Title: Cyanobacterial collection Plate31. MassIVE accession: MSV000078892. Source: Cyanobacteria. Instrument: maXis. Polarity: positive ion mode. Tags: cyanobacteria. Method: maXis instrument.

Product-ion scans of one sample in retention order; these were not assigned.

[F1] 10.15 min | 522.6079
strong (>30%): 109.064 111.083 128.945 181.082 203.106 211.210 252.135 270.274 332.253 341.193 393.743 431.352 520.568 520.608

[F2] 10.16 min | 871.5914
strong (>30%): 533.250 592.265 593.274 594.275
medium (5-30%): 147.101 226.949 264.189 329.244 534.264 591.259 595.279 827.301 858.560 869.556

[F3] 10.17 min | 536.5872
strong (>30%): 284.294 495.301 534.384
medium (5-30%): 167.073 267.285 274.906 285.293 319.243 327.326 351.153 371.274 533.376 534.453 534.570

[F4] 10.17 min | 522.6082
strong (>30%): 105.075 131.089 152.080 174.154 177.121 184.890 203.107 244.187 353.230 433.047 451.361 471.893 497.368 520.570

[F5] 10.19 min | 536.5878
strong (>30%): 270.318 284.295 477.299 495.300
medium (5-30%): 153.125 173.137 181.083 187.825 190.126 258.885 270.243 282.280 301.088 494.312

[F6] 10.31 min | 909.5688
strong (>30%): 537.227 555.237 631.246 909.556
medium (5-30%): 226.953 538.228 556.229 557.240 581.212 582.212 587.259 588.281 613.244 632.256

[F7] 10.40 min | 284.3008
strong (>30%): 68.958 136.001 143.000 153.134 159.004 161.081 161.192 163.154 183.216 185.874 210.885 219.212 235.919 261.909

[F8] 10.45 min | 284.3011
strong (>30%): 75.037 122.063 131.171 149.125 150.065 153.160 205.009 219.216 228.238 237.223 245.882 253.806 268.302 282.276

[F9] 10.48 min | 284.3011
strong (>30%): 87.885 107.084 109.099 121.105 160.913 177.166 220.209 228.231 229.119 237.224 238.102 238.227 257.238 268.299

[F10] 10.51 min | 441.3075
strong (>30%): 109.103 138.037 153.068 158.963 161.099 180.097 184.891 269.135 305.135 355.338 438.363 438.505 439.276 439.497

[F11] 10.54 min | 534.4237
strong (>30%): 318.239 319.250 446.358 534.416
medium (5-30%): 202.135 239.161 269.231 284.293 285.293 336.254 340.357 371.025 378.914 467.387

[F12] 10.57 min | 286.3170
strong (>30%): 284.293
medium (5-30%): 95.083 109.105 110.099 135.976 174.004 182.160 203.870 207.977 218.991 219.100 243.879 268.287 284.189

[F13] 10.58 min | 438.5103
strong (>30%): 97.012 135.112 166.031 198.998 215.260 233.219 245.005 289.871 300.791 301.195 315.161 355.199 359.134 436.379

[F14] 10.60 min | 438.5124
strong (>30%): 61.067 139.035 146.126 167.034 233.821 235.123 281.138 298.311 313.254 365.947 367.887 371.176 425.505 436.499

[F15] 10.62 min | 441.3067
strong (>30%): 438.501 439.504
medium (5-30%): 65.014 91.055 123.041 147.115 215.253 226.953 242.269 269.129 306.897 435.781 438.236 438.794

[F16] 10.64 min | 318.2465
strong (>30%): 105.079 173.960 181.953 184.893 203.990 215.133 245.053 249.186 252.885 275.194 289.899 298.071 301.224 316.195

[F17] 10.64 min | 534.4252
strong (>30%): 186.231 226.957 284.290 318.239 444.386 446.362 522.662 531.710
medium (5-30%): 240.167 277.188 285.304 347.266 398.370 423.313

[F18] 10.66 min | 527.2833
strong (>30%): 158.980 184.887 194.007 196.887 252.881 259.142 261.190 320.861 338.017 441.308 510.356 523.596 524.607 525.586

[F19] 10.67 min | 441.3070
strong (>30%): 438.502 439.505
medium (5-30%): 85.008 121.106 172.078 210.052 306.884 310.079 319.379 348.660 360.241 371.162 401.307 439.412

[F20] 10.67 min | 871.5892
strong (>30%): 533.258 592.264 593.273 594.276
medium (5-30%): 226.946 311.201 362.932 457.332 534.260 591.265 591.876 595.275 868.757 869.558

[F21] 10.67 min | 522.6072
strong (>30%): 252.876 270.318 339.108 393.157 505.289 519.369 520.576
medium (5-30%): 207.055 227.070 439.325 442.292 455.226 506.296 519.569

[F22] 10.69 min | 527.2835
strong (>30%): 299.145 300.948 306.887 327.215 379.283 422.957 437.308 466.170 467.555 508.337 512.002 512.300 520.504 523.597

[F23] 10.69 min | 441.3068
strong (>30%): 438.501 439.506
medium (5-30%): 101.141 157.101 226.958 274.162 307.146 315.157 362.693 366.367 371.160 420.292 424.825 427.504

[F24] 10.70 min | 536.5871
strong (>30%): 209.020 284.297 285.293 318.241 534.418
medium (5-30%): 111.125 209.153 223.034 225.152 397.921 429.209 446.363 492.519 534.599

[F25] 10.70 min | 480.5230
strong (>30%): 229.228 256.264 441.300 442.299
medium (5-30%): 139.109 159.835 191.879 228.058 256.318 293.172 312.333 340.346 344.318 478.328

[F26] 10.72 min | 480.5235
strong (>30%): 193.118 200.117 200.770 220.756 256.263 259.141 441.292 442.296 478.319
medium (5-30%): 123.071 198.053 208.816 228.234 299.295

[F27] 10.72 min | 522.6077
strong (>30%): 121.070 135.892 182.894 184.885 247.125 250.179 281.042 282.317 284.297 324.179 329.245 335.200 345.222 519.341

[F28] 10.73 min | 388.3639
strong (>30%): 101.000 149.015 194.023 202.896 213.135 225.202 253.872 294.829 312.877 319.203 320.937 335.117 371.876 386.243

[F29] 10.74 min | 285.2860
strong (>30%): 257.246
medium (5-30%): 98.095 107.088 111.114 181.156 181.969 185.154 199.118 239.236 258.248 268.284 270.139 275.259 280.328

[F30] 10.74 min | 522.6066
strong (>30%): 181.159 184.882 252.873 268.302 270.332 320.863 339.874 362.120 387.014 445.237 456.291 480.539 485.363 520.589

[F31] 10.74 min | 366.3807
strong (>30%): 130.159 132.011 158.962 184.169 201.219 212.191 213.091 237.132 240.232 268.274 356.247 363.234 364.103 364.342

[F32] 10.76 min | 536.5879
strong (>30%): 143.082 209.020 284.293 318.240 444.365 446.371 493.556 534.415
medium (5-30%): 194.110 208.141 263.175 269.045 291.212 324.259

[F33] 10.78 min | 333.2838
strong (>30%): 87.075 103.956 105.073 175.146 179.057 248.034 302.233 318.227 331.143 331.190 331.224 331.263

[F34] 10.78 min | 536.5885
strong (>30%): 130.118 142.070 157.104 209.023 269.047 284.295 318.244 363.250 444.369 446.362 493.311 534.402
medium (5-30%): 128.060 238.105

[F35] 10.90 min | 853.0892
strong (>30%): 816.308 816.551 853.080
medium (5-30%): 226.949 754.272 783.523 801.802 805.780 816.021 816.766 837.175 838.314 838.794 849.577

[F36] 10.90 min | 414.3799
strong (>30%): 78.069 187.142 197.209 244.073 285.821 300.876 301.218 318.242 336.249 345.217 368.814 376.347 388.317 399.309

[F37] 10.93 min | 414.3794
strong (>30%): 414.373
medium (5-30%): 118.118 157.087 174.008 237.069 269.029 277.176 347.190 349.184 371.164 373.157 376.356 386.206 412.336

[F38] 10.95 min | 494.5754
strong (>30%): 209.140 227.015 365.910
medium (5-30%): 159.003 214.047 216.115 289.988 372.227 448.492 454.163 460.390 472.906 491.444 491.530

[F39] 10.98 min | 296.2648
strong (>30%): 142.121 146.058 148.030 159.003 159.159 160.001 160.924 167.136 177.217 183.008 216.829 227.009 278.303 294.309

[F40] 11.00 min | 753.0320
strong (>30%): 709.380 710.388 711.371 751.020
medium (5-30%): 412.933 431.274 605.373 686.446 707.270 712.382 717.725 718.475 725.877 751.498

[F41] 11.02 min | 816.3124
strong (>30%): 340.896 540.341 591.498 606.401 780.020 780.271 801.547 801.769 802.028 802.532 812.510 812.817 813.541 813.785

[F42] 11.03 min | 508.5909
strong (>30%): 184.879 222.144 256.306 270.316 306.310 441.295 462.461 505.398 506.273 506.404
medium (5-30%): 149.132 175.147 246.190 468.386

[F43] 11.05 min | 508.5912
strong (>30%): 143.866 155.963 213.239 231.081 256.288 284.297 291.197 304.225 326.217 371.140 469.331 469.370 505.402 506.399

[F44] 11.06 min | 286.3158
strong (>30%): 115.966 151.947 153.169 184.147 187.814 189.153 248.180 257.238 261.900 262.290 284.297 284.335

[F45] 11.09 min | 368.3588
strong (>30%): 48.995 97.889 124.115 133.018 142.972 217.093 225.869 282.315 301.276 303.292 305.908 329.312 364.312 366.332

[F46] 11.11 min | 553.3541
strong (>30%): 497.394 498.399
medium (5-30%): 441.320 442.319 499.399
weak (<5%): 385.245 550.759

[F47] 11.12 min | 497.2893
strong (>30%): 494.678 495.677
medium (5-30%): 156.960 159.003 227.002 242.303 363.003 441.320 455.419 457.448 495.450
weak (<5%): 90.997 262.794 458.454

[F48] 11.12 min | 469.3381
strong (>30%): 133.110 178.213 201.004 266.872 281.090 352.893 389.458 389.898 402.469 403.288 451.478 466.470 467.440 467.491

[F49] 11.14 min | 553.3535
strong (>30%): 497.395
medium (5-30%): 498.396 499.396 550.754
weak (<5%): 157.138 441.321 442.329 450.346 497.684 550.697

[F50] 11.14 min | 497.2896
strong (>30%): 494.679 495.685
medium (5-30%): 133.055 159.001 225.159 227.005 242.301 256.322 295.007 343.327 363.011 449.265 451.934 457.449

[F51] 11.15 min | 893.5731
strong (>30%): 539.371 540.375 592.395 593.414 610.415 611.424 889.781 890.304 890.789
medium (5-30%): 227.015 275.222 532.368 889.301 890.052

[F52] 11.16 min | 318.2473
strong (>30%): 102.069 165.125 184.893 187.149 209.895 288.243 289.247 295.050 315.961 316.176 316.195

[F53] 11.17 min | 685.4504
strong (>30%): 150.035 206.138 233.115 235.124 260.915 301.865 336.688 381.240 504.819 540.471 621.410 681.854 683.450 683.626

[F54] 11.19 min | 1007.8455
strong (>30%): 193.162 237.161 515.520 516.523
medium (5-30%): 238.166 517.526
weak (<5%): 194.168 228.012 353.192 596.284 984.214

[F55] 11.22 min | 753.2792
strong (>30%): 415.401 453.503 709.696 711.713 712.708 717.812 718.565 736.835 737.019 737.830 749.846 750.842 751.089 751.595

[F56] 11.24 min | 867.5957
strong (>30%): 592.540 593.550
medium (5-30%): 533.500 534.505 594.550
weak (<5%): 853.206 853.461 853.710

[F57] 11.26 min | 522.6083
strong (>30%): 151.080 183.150 184.926 219.122 228.279 232.181 237.209 270.329 305.248 320.000 374.296 450.445 504.677 519.500

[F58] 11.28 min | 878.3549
strong (>30%): 595.277 873.572 874.578 875.574
medium (5-30%): 533.254 534.254 535.260 536.263 594.271 596.273 841.806 863.831 874.049 876.581

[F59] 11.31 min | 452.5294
strong (>30%): 112.154 173.124 186.140 227.155 282.951 315.076 371.243 414.943 434.393 449.432 449.523 450.435 450.476 450.511

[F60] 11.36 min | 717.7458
strong (>30%): 227.005 266.240 307.254 687.146 687.211 704.139 705.042 707.142 707.370 707.421 707.828 714.640 716.020 716.228

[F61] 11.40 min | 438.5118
strong (>30%): 79.054 242.214 252.930 282.815 295.034 303.227 369.336 371.249 374.296 382.785 385.449 395.360 436.697 436.909

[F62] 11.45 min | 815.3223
strong (>30%): 476.435 779.670 779.704 779.953 780.198 780.443 780.688 780.972 801.717 811.825 812.735 812.845 813.223 813.758

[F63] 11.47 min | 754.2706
strong (>30%): 308.264 576.495 710.601 711.543 717.870 736.642 736.864 737.450 739.081 750.682 750.757 751.623 751.695 752.697

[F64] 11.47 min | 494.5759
strong (>30%): 187.077 453.435 454.438
medium (5-30%): 78.910 186.965 265.210 269.003 324.094 339.792 341.018 363.000 375.325 492.673 492.704

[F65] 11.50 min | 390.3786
strong (>30%): 81.006 97.116 106.103 116.076 149.054 275.889 290.882 320.937 322.322 331.387 388.295 388.331 388.441 388.474

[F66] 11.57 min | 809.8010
strong (>30%): 547.594 649.683 707.793 780.342 790.885 791.119 791.375 791.631 791.873 795.876 805.656 805.886 806.388 807.907

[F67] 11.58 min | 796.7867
strong (>30%): 779.867 780.115 780.369 780.623
medium (5-30%): 227.047 409.121 421.968 527.569 743.821 754.820 755.088 781.126 793.862 794.882

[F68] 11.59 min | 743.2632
strong (>30%): 180.212 302.312 306.675 318.351 431.466 607.662 728.005 728.812 729.565 729.828 739.826 740.072 740.325 740.837

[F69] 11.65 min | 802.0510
strong (>30%): 208.232 227.053 379.095 408.456 439.466 531.089 554.623 757.829 768.855 769.612 781.117 783.887 799.876 799.944

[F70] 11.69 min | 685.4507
strong (>30%): 186.211 275.298 315.358 336.378 371.382 475.877 494.251 533.620 621.703 666.801 681.849 682.562 683.832 683.871

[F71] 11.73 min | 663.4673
strong (>30%): 439.428 440.434 495.521 496.521
medium (5-30%): 100.126 327.250 383.338 497.522 551.608 552.628 607.702 608.703 609.712 661.785

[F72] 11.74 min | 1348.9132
strong (>30%): 685.788 686.792
medium (5-30%): 227.070 687.799
weak (<5%): 363.119 431.145 683.879 805.211 894.012 909.315

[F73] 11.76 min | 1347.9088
strong (>30%): 685.788 686.791
medium (5-30%): 687.793 688.801

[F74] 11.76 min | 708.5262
strong (>30%): 495.519 551.612 663.784 706.833
medium (5-30%): 367.921 439.421 496.529 498.055 552.624 607.702 664.800 665.806 692.822 705.816

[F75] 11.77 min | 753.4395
strong (>30%): 685.788 686.790
medium (5-30%): 388.461 687.786 687.826 707.067 709.747 709.841 717.859 718.110 718.350 718.848 736.866 751.394

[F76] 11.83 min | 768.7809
strong (>30%): 108.138 227.071 363.114 635.206 728.900 754.500 754.647 754.876 755.368 757.507 765.907 766.165 766.656 766.898

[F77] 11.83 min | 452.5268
strong (>30%): 189.084 214.783 217.214 234.264 288.789 359.445 364.269 393.259 435.225 440.888

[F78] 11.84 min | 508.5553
strong (>30%): 159.045 223.256 231.228 318.953 327.067 336.385 371.359 377.878 397.443 403.474 420.162 464.760 495.270 505.365

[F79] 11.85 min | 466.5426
strong (>30%): 159.137 160.045 186.220 227.058 316.702 347.349 353.000 425.027 450.687 451.872 464.479 464.763

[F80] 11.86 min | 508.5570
strong (>30%): 76.962 96.943 144.165 231.231 240.918 281.350 327.354 329.356 331.129 357.341 396.066 441.518 492.809 506.616

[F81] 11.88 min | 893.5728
strong (>30%): 539.519 540.521 890.031
medium (5-30%): 541.526 550.536 592.571 593.567 609.581 610.586 611.593 612.596 891.037 892.040
weak (<5%): 551.536

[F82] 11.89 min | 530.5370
strong (>30%): 149.173 159.046 227.069 277.326 309.047 380.024 382.266 465.472 471.833 475.082 480.918 512.715 527.696 528.820

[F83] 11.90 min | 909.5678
strong (>30%): 631.577 632.578
medium (5-30%): 227.067 537.503 538.509 555.521 556.532 581.516 582.515 587.563 588.562 613.556 633.576 906.034

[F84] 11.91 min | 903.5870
strong (>30%): 227.066 531.511 538.528 565.534 623.611 625.594 631.578 902.050
medium (5-30%): 537.518 591.572 605.587 606.576 607.568 901.067

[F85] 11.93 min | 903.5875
strong (>30%): 531.518 538.540 565.536 591.570 605.584 606.590 607.569 623.603 625.591 631.577 901.054 902.055
medium (5-30%): 227.068 559.526

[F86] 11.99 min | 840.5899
strong (>30%): 140.106 227.069 363.103 406.159 527.094 703.227 782.186 805.965 827.984 828.490 837.016 837.938 838.043 838.990

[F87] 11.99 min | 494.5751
strong (>30%): 146.880 159.049 187.241 197.176 227.073 295.088 307.270 374.081 400.406 429.258 491.667 491.715 492.786 492.824

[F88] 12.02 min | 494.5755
strong (>30%): 103.108 114.153 167.986 227.074 229.880 253.014 267.298 301.295 361.966 425.462 431.060 441.188 476.789 492.671

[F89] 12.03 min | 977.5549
strong (>30%): 631.581 632.582 910.011 911.023
medium (5-30%): 227.067 466.776 467.771 593.520 599.536 614.568 871.943 871.976 932.004 933.012

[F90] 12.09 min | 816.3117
strong (>30%): 173.221 743.636 780.167 780.433 780.654 780.940 781.163 787.352 789.952 802.190 805.723 806.041 813.348 813.959

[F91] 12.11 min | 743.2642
strong (>30%): 128.901 175.220 461.042 564.676 706.543 723.122 727.862 728.251 728.432 728.474 728.642 740.140 740.376 740.609
